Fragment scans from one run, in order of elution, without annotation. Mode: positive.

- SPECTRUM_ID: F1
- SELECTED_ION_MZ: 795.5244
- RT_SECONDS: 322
291.179 = 2
305.202 = 3
311.252 = 4
321.194 = 3
322.202 = 2
323.213 = 6
495.291 = 51
496.292 = 9
509.270 = 45
510.273 = 14
511.284 = 4
512.303 = 2
793.511 = 100
795.526 = 94

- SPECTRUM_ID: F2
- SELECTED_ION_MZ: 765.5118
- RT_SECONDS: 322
116.026 = 3
165.106 = 2
251.186 = 2
289.206 = 4
307.217 = 2
311.246 = 3
325.229 = 2
495.293 = 7
497.292 = 2
511.290 = 7
591.460 = 2
728.494 = 2
762.488 = 5
762.708 = 2
763.426 = 4
763.495 = 12
763.615 = 2
765.515 = 100

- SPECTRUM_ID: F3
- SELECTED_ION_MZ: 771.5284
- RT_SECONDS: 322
109.074 = 9
123.090 = 9
149.109 = 5
177.110 = 5
223.190 = 8
251.187 = 61
252.188 = 8
253.202 = 9
311.247 = 34
312.251 = 7
325.227 = 100
326.229 = 20
341.260 = 23
342.266 = 7
591.461 = 68
592.468 = 30
768.513 = 7
769.511 = 9

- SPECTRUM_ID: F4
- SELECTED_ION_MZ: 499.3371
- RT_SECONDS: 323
105.040 = 5
121.075 = 5
165.065 = 5
207.080 = 5
284.065 = 6
334.241 = 12
437.292 = 25
438.297 = 20
440.318 = 7
497.194 = 5
497.326 = 23
499.334 = 100

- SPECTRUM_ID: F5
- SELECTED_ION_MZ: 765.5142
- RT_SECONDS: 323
116.023 = 2
251.188 = 1
307.219 = 1
309.234 = 1
311.249 = 2
325.228 = 2
495.291 = 9
496.294 = 2
497.305 = 1
511.286 = 13
512.288 = 2
513.290 = 1
762.485 = 5
762.711 = 1
763.432 = 2
763.496 = 8
763.675 = 1
765.515 = 100

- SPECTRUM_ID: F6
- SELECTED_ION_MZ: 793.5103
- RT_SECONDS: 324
237.208 = 2
243.071 = 2
311.248 = 12
312.255 = 3
321.194 = 4
323.207 = 2
495.289 = 41
496.297 = 10
497.288 = 2
509.269 = 29
510.275 = 11
511.276 = 5
512.294 = 2
593.480 = 2
790.510 = 2
790.562 = 2
791.483 = 2
793.512 = 100

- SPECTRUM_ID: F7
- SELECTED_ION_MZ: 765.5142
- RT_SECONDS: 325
116.026 = 2
251.190 = 1
293.195 = 1
309.233 = 1
310.241 = 1
311.243 = 2
325.224 = 1
495.290 = 8
496.290 = 2
497.296 = 1
511.287 = 10
512.286 = 3
513.291 = 1
762.488 = 3
762.703 = 1
763.498 = 6
763.638 = 1
765.515 = 100

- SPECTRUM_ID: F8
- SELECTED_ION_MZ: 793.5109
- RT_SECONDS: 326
237.206 = 1
243.065 = 1
311.249 = 5
312.249 = 2
321.195 = 9
322.197 = 3
323.206 = 2
325.235 = 1
495.290 = 28
496.295 = 6
509.207 = 1
509.269 = 24
510.271 = 7
511.283 = 1
790.501 = 1
790.713 = 1
791.464 = 2
793.511 = 100

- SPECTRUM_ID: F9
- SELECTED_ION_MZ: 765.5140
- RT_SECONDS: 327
107.058 = 1
121.074 = 1
161.111 = 1
293.198 = 1
309.231 = 1
311.247 = 2
325.227 = 1
495.290 = 11
496.295 = 2
497.294 = 1
511.284 = 8
512.289 = 3
513.289 = 1
603.458 = 1
762.487 = 3
763.499 = 6
763.615 = 1
765.515 = 100

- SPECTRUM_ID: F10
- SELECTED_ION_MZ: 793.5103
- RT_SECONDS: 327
243.070 = 1
311.248 = 2
321.195 = 14
322.193 = 2
323.206 = 2
495.290 = 24
496.297 = 6
497.297 = 1
509.269 = 14
510.275 = 5
511.281 = 2
790.488 = 2
790.564 = 1
790.737 = 1
791.428 = 2
791.484 = 2
791.709 = 2
793.510 = 100

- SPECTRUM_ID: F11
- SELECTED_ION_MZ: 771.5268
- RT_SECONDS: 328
95.056 = 4
123.091 = 5
221.174 = 10
251.187 = 9
253.202 = 8
311.247 = 100
312.252 = 18
325.228 = 23
326.233 = 4
341.257 = 4
355.239 = 7
591.459 = 40
592.469 = 20
593.464 = 6
767.513 = 5
768.518 = 12
769.450 = 4
769.520 = 10

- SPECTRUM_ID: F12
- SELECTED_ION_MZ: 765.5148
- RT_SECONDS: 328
123.090 = 1
293.159 = 1
293.200 = 1
309.232 = 1
311.247 = 3
473.312 = 1
495.290 = 10
496.301 = 2
497.299 = 1
509.270 = 1
511.284 = 8
512.291 = 3
762.486 = 2
762.706 = 1
763.431 = 1
763.499 = 10
763.609 = 1
765.514 = 100

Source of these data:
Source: Lyngbya sp.
Instrument: impact HD
Shrimp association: shrimp
Latitude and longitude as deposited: 4.27 S, 152.34 E
Extract: dichloromethane-methanol (2:1)
Setting: Papua New Guinea
Material: cyanobacterial biomass
Dataset: Moorena bouillonii extracts
Tags: Cyanobacterium, Moorena bouillonii
MassIVE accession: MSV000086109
